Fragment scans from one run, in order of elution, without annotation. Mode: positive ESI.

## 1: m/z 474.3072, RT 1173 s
m/z 471.3091 100; 472.3297 86; 463.3711 83; 428.2708 71; 341.8632 68; 366.2510 66; 306.3009 64; 337.0282 62; 200.9512 61; 257.1242 61.

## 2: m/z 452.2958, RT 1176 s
m/z 452.2988 100; 381.2946 11; 447.1837 9; 188.0958 9; 239.2272 8; 385.1706 7; 226.9401 7; 299.2744 7; 278.1848 7; 398.0520 7.

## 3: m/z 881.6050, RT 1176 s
m/z 881.6177 100; 217.1056 36; 218.1107 23; 158.9631 16; 226.9515 16; 405.1338 15; 129.9855 14; 265.9647 14; 430.9133 13; 362.9263 13.

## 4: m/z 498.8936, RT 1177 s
m/z 226.9509 100; 362.9284 23; 496.3266 18; 158.9619 15; 496.8268 11; 497.3276 8; 430.9084 8; 441.3026 7; 90.9779 6; 226.8530 6.

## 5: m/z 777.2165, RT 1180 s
m/z 226.9504 100; 430.9064 42; 158.9621 36; 371.1656 36; 301.2015 31; 641.5126 31; 642.0437 30; 708.9073 29; 608.2425 28; 249.8769 27.

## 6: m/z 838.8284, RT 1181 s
m/z 226.9517 100; 362.9296 25; 702.8675 25; 158.9649 20; 430.9140 19; 243.9367 18; 498.8964 17; 566.8893 15; 227.9572 14; 726.8572 13.

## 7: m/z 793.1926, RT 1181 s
m/z 793.2029 100; 226.9551 64; 216.9215 30; 362.9234 21; 158.9712 20; 455.3047 18; 728.7795 18; 254.8886 18; 252.9666 16; 522.8689 16.

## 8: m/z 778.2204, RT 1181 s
m/z 778.2266 100; 226.9506 94; 232.9789 62; 158.9640 51; 362.9179 39; 402.9464 34; 200.9555 33; 233.1248 32; 371.0506 32; 565.6814 32.

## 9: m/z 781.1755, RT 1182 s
m/z 781.1852 100; 779.2330 21; 226.9501 19; 777.2253 15; 778.2185 14; 779.5287 14; 362.9333 11; 265.9644 10; 507.1324 9; 573.4849 8.

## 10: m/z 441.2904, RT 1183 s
m/z 441.2938 100; 371.1625 13; 439.2896 13; 439.3338 10; 226.9474 9; 401.2337 9; 438.2418 9; 365.0857 8; 400.9308 8; 421.3627 8.

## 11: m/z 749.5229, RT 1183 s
m/z 749.5324 100; 226.9515 23; 515.8738 13; 746.1931 11; 200.9430 11; 362.9289 11; 474.9344 10; 521.8871 10; 158.9734 9; 403.1136 9.

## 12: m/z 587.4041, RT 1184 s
m/z 587.4064 100; 173.0763 16; 129.9884 11; 584.8847 11; 349.2398 10; 431.4102 10; 264.8695 10; 252.1628 10; 226.9548 10; 481.2248 10.

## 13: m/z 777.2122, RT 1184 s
m/z 226.9532 100; 777.2197 48; 265.9687 43; 158.9597 36; 775.5192 35; 359.2376 34; 362.9330 32; 775.3363 26; 697.5065 25; 506.0571 24.

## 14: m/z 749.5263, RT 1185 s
m/z 749.5347 100; 226.9506 19; 430.9114 12; 683.0866 9; 465.3274 9; 207.1040 9; 498.8003 8; 509.2336 8; 633.8209 8; 301.1538 8.

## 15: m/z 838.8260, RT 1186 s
m/z 226.9511 100; 566.8912 33; 158.9635 27; 362.9193 23; 634.8791 19; 702.8595 18; 430.9121 18; 770.8604 14; 294.9377 14; 498.9059 12.

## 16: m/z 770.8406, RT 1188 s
m/z 226.9520 100; 498.9022 45; 430.9169 36; 158.9655 32; 362.9261 32; 634.8811 31; 566.8976 25; 702.8750 12; 83.9471 10; 159.1681 10.

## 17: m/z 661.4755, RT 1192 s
m/z 661.4839 100; 226.9532 30; 158.9666 19; 658.9219 12; 198.9984 11; 558.9699 11; 302.2249 10; 108.0902 10; 216.9244 9; 524.8322 9.

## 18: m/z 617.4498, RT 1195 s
m/z 226.9510 100; 615.4994 60; 107.9686 53; 158.9688 52; 559.6026 28; 577.4074 24; 278.2217 24; 466.3248 24; 401.9496 23; 209.1084 23.

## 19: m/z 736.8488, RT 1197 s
m/z 226.9524 100; 362.9279 42; 430.9123 24; 158.9648 21; 498.9049 20; 363.9416 15; 431.9128 13; 702.8531 13; 106.9107 13; 265.9710 12.

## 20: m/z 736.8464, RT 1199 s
m/z 226.9512 100; 362.9249 56; 158.9637 45; 430.9119 29; 634.8837 19; 587.5486 14; 702.8699 14; 566.8853 14; 252.1125 12; 319.1573 12.

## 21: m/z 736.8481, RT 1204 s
m/z 226.9510 100; 430.9122 70; 158.9635 22; 362.9213 17; 498.9004 16; 702.8629 13; 568.8958 13; 265.9665 10; 227.9522 9; 413.2435 9.

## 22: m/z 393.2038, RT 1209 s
m/z 393.2057 100; 375.3088 16; 145.1164 12; 279.8571 11; 140.0685 11; 174.9925 10; 381.1564 10; 327.9255 10; 240.0469 9; 335.7313 9.

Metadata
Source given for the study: Microbial and fungal isolates from lichen
Instrument: maXis
Preparation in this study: Agar plugs extracted with 4:1 ethyl acetate-methanol plus 0.1% TFA, sonicated, dried, resuspended in acetonitrile; UHPLC Kinetex C18 with water/acetonitrile formic acid gradient, maXis Q-TOF, ESI positive, data-dependent MS/MS.
This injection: material: agar culture extract
Study: Lichen isolates
MassIVE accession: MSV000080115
